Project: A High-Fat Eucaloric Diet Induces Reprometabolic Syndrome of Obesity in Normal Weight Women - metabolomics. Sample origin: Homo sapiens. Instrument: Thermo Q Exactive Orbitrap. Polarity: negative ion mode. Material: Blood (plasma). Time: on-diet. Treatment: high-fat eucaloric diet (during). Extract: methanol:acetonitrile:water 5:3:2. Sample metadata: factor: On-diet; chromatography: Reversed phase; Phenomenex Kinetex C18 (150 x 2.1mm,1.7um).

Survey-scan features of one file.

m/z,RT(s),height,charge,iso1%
351.203,134,9.0e6,-,-
305.198,134,3.3e6,1,14
171.138,134,8.6e6,1,11
83.024,134,6.1e6,-,-
391.288,134,6.0e5,1,23
865.580,134,4.6e5,-,-
365.219,135,6.1e6,1,21
352.206,135,1.7e6,-,-
353.199,135,5.5e5,-,-
106.040,135,2.3e7,-,-
116.927,135,1.0e7,-,-
269.212,137,4.8e5,1,18
425.186,137,1.2e6,1,28
197.154,137,8.0e5,1,13
403.289,137,6.2e5,-,-
165.040,138,3.8e6,1,5
83.024,139,6.2e6,-,-
185.154,139,9.0e5,1,13
297.244,139,5.4e5,1,29
83.024,143,6.6e6,-,-
211.170,143,7.1e5,1,13
122.035,143,8.7e5,1,6
105.044,143,5.9e5,-,-
90.008,143,4.6e5,-,-
106.040,143,2.8e7,-,-
116.927,144,1.1e7,-,-
199.170,144,8.3e6,1,13
297.244,145,4.6e5,1,20
106.040,146,2.8e7,-,-
83.024,146,6.9e6,-,-
225.186,146,2.8e6,1,13
161.082,147,8.1e5,1,9
200.094,147,6.9e5,1,11
135.066,147,6.0e5,-,-
212.094,147,5.0e5,-,-
174.078,147,5.0e5,-,-
96.055,147,4.8e5,-,-
239.060,148,8.3e5,-,-
470.261,149,9.2e5,-,-
301.218,149,6.4e5,1,20
467.287,149,1.1e7,1,31
453.271,149,7.0e6,1,28
116.927,150,1.2e7,-,-
407.266,150,1.8e6,1,25
443.243,150,8.5e5,-,-
106.040,151,3.4e7,-,-
83.024,151,6.8e6,-,-
695.313,151,1.9e6,1,45
681.297,151,1.1e6,1,35
213.186,151,7.4e5,1,14
277.217,152,9.5e6,1,20
327.233,153,3.0e6,1,24
106.040,153,2.3e7,-,-
116.927,155,1.4e7,-,-
303.233,158,6.1e6,1,22
116.927,158,1.7e7,-,-
227.201,158,2.3e7,1,15
557.497,158,1.1e6,1,40
329.249,159,9.4e5,1,23
106.040,160,2.5e7,-,-
253.217,160,2.2e7,1,17
83.024,160,6.0e6,-,-
299.223,160,4.6e5,1,21
116.927,161,2.2e7,-,-
583.513,161,1.0e6,1,41
106.040,161,2.6e7,-,-
106.040,162,2.3e7,-,-
117.927,163,2.9e6,-,-
134.893,163,8.3e5,-,-
279.233,163,9.5e7,1,19
609.529,163,3.2e6,1,42
325.239,163,1.8e6,1,19
347.221,163,9.8e5,1,22
559.474,163,8.2e5,1,36
375.221,163,7.2e5,1,22
687.506,163,5.4e5,1,53
445.333,164,7.7e5,1,27
116.927,164,2.3e7,-,-
83.024,167,6.6e6,-,-
305.249,167,1.1e6,1,29
100.998,167,4.5e5,-,-
241.217,168,4.4e6,1,16
519.391,169,1.5e6,1,34
118.926,169,1.0e6,-,-
375.294,170,2.2e7,1,24
390.313,170,9.0e6,-,-
267.233,170,2.0e6,1,20
116.927,171,3.5e7,-,-
83.024,171,9.1e6,-,-
120.055,171,2.5e6,-,-
122.035,171,1.3e6,-,-
389.310,172,3.6e7,-,-
864.577,172,1.0e6,-,-
391.316,172,1.0e6,-,-
850.561,172,6.8e5,-,-
534.409,172,4.9e5,-,-
117.927,172,4.6e6,-,-
331.265,172,8.8e5,1,24
121.028,172,8.3e5,-,-
377.291,172,5.5e5,-,-
